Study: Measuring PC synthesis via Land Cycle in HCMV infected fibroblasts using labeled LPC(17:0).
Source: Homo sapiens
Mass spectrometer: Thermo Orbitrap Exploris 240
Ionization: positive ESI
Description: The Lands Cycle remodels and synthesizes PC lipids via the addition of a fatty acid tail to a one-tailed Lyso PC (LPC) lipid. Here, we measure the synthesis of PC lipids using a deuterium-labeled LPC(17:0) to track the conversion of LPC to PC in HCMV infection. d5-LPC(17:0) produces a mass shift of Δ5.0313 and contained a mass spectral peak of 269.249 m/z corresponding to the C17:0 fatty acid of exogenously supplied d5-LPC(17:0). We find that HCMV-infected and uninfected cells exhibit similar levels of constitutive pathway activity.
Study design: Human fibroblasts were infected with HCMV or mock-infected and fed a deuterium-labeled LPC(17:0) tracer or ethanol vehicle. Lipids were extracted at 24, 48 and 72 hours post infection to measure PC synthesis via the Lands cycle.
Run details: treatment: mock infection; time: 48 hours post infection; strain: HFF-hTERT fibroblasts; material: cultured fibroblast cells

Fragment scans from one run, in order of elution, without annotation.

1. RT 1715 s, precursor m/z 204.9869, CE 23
Strong [> 20 %]: 204.987 | Weak [≤ 20 %]: 202.089 176.162 88.978 68.065 50.992

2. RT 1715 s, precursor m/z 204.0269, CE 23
Strong [> 20 %]: 204.027 | Weak [≤ 20 %]: 149.855 105.013 94.035 88.978

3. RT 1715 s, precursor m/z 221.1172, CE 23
Strong [> 20 %]: 221.117 90.977

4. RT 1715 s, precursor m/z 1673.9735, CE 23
Strong [> 20 %]: 1071.745 1022.299 968.455 676.946 617.783 591.650 466.783 235.815 161.935

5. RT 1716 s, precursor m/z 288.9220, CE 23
Strong [> 20 %]: 237.015 231.052 228.961 220.935 169.852 126.951 90.977 73.055 72.098 57.947 53.037

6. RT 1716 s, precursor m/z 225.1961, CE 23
Strong [> 20 %]: 225.196 | Weak [≤ 20 %]: 183.290 180.723 81.826 62.392

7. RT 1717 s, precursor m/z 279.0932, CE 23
Strong [> 20 %]: 279.093 | Weak [≤ 20 %]: 199.953 179.368 169.163 86.241 60.178 58.497 58.474 56.780 51.218 50.693

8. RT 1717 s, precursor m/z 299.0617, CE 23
Strong [> 20 %]: 228.966 | Weak [≤ 20 %]: 224.478 144.206 136.737 128.209 124.241 121.458 119.572 80.916 55.262

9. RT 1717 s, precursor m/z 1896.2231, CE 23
Strong [> 20 %]: 1736.405 1556.476 1091.518 840.894 640.149 631.920 556.489 551.825 453.885 278.119 250.178 234.432 203.311 155.254

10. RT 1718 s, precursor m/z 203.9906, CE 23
Strong [> 20 %]: 203.991 | Weak [≤ 20 %]: 176.966 88.986 81.097

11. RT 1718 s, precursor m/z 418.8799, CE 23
Strong [> 20 %]: 202.078 105.988 | Weak [≤ 20 %]: 167.034 84.885

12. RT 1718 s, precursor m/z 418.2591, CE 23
Strong [> 20 %]: 228.973 228.959 202.078 | Weak [≤ 20 %]: 403.063 264.726 139.902 112.091 87.074 50.968

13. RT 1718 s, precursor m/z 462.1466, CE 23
Strong [> 20 %]: 228.972 228.957 202.078 | Weak [≤ 20 %]: 389.316 330.660 197.001 190.019 174.948 102.898 90.038 65.994 61.892

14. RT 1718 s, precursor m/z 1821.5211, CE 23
Strong [> 20 %]: 1176.225 987.969 228.976 228.961 202.077 | Weak [≤ 20 %]: 1423.594 993.240 559.947 394.209 337.430 331.155 305.746 203.084 176.603

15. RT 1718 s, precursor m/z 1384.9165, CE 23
Strong [> 20 %]: 1203.552 202.078 | Weak [≤ 20 %]: 800.677 487.329 264.914

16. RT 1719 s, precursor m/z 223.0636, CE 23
Strong [> 20 %]: 223.063 202.078 | Weak [≤ 20 %]: 155.060

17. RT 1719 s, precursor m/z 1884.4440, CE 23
Strong [> 20 %]: 1400.779 1319.606 1047.095 735.760 302.558 273.196 202.078 179.632 | Weak [≤ 20 %]: 246.787 210.414 185.503

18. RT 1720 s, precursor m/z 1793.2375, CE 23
Strong [> 20 %]: 1699.748 1011.487 508.089 505.640 347.262 228.963 202.078 | Weak [≤ 20 %]: 738.224 356.147

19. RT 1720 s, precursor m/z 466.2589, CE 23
Strong [> 20 %]: 228.963 202.078 | Weak [≤ 20 %]: 304.088 264.872 264.855 203.081 80.914 61.041 59.964 51.930

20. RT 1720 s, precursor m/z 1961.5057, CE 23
Strong [> 20 %]: 1433.513 209.059 202.077 | Weak [≤ 20 %]: 1270.623 804.855 624.221 271.985 263.702 177.658

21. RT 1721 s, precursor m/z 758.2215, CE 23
Strong [> 20 %]: 503.106 429.088 415.036 359.028 355.070 299.062 281.051 221.085 | Weak [≤ 20 %]: 341.018 295.104 239.095 225.043 202.089 149.045

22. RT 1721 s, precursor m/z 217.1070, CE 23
Strong [> 20 %]: 217.106 202.090 156.159 155.071 133.873 124.932 94.119 73.047 52.982

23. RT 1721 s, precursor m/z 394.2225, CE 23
Strong [> 20 %]: 284.544 263.176 250.528 202.089 186.716 165.709 153.738 127.560 101.934 84.457 82.323 68.524

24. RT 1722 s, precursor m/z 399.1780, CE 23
Strong [> 20 %]: 399.178 | Weak [≤ 20 %]: 246.943 179.093 157.064

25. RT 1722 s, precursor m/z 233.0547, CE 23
Strong [> 20 %]: 233.054 202.089 | Weak [≤ 20 %]: 161.957 70.096

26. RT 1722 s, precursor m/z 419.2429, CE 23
Strong [> 20 %]: 244.726 206.818 202.089 184.207 120.164 108.935 104.960 104.847 95.978 55.029 54.080

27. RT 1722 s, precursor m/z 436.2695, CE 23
Strong [> 20 %]: 287.024 228.962 202.089 188.837 184.198 154.009 114.990

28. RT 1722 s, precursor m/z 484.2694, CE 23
Strong [> 20 %]: 455.744 412.735 288.356 228.963 202.089 88.978

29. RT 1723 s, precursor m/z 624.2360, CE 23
Strong [> 20 %]: 549.920 528.433 329.976 297.795 239.097 216.859 80.093

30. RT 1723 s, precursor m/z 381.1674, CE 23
Strong [> 20 %]: 381.167 | Weak [≤ 20 %]: 374.384 357.139 228.968 202.089
